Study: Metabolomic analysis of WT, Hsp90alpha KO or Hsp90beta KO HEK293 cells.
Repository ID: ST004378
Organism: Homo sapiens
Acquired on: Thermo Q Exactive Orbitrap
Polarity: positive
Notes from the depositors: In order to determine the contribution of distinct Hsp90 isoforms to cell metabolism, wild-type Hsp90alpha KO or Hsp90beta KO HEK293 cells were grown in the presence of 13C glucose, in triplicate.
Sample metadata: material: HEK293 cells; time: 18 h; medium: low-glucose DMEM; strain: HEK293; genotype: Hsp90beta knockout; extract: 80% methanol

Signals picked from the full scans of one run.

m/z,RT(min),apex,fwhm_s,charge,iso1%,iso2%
413.164,15.26,2.6e4,13,-,-,-
446.083,15.28,2.0e5,14,1,19,9
570.207,15.28,8.8e4,13,1,27,-
291.113,15.28,5.2e4,20,-,-,-
140.107,15.28,3.7e4,323,-,-,-
416.082,15.28,2.8e4,18,-,-,-
328.075,15.30,8.6e4,14,-,-,-
452.198,15.30,7.6e4,11,-,-,-
329.068,15.30,5.2e4,22,-,-,-
130.105,15.30,3.9e4,17,-,-,-
171.102,15.30,2.7e4,237,-,-,-
359.204,15.30,2.7e4,10,-,-,-
306.093,15.32,1.6e5,14,1,13,-
112.076,15.32,3.4e4,224,-,-,-
392.287,15.34,4.5e4,159,-,-,-
174.112,15.34,3.2e4,315,-,-,-
466.112,15.41,4.7e4,15,-,-,-
364.049,15.43,1.6e5,19,-,-,-
670.103,15.43,1.5e5,17,-,-,-
329.013,15.43,6.7e4,19,-,-,-
362.043,15.43,3.6e4,18,-,-,-
172.133,15.43,2.9e4,324,-,-,-
469.122,15.45,4.1e4,15,-,-,-
360.036,15.45,3.9e4,18,-,-,-
266.966,15.45,3.4e4,64,-,-,-
675.119,15.47,1.0e5,17,1,30,-
563.977,15.47,5.7e4,19,-,-,-
672.109,15.47,3.5e4,14,-,-,-
673.112,15.47,3.4e4,14,-,-,-
692.084,15.47,3.2e4,19,-,-,-
621.973,15.47,3.1e4,20,-,-,-
697.102,15.47,2.8e4,14,-,-,-
586.993,15.49,7.8e4,19,1,29,22
541.024,15.49,6.0e4,20,-,-,-
175.108,15.49,4.5e4,10,-,-,-
568.010,15.49,4.3e4,19,-,-,-
671.106,15.49,4.2e4,15,-,-,-
546.040,15.49,3.7e4,22,-,-,-
322.992,15.49,2.8e4,19,-,-,-
527.008,15.51,2.9e5,19,-,-,-
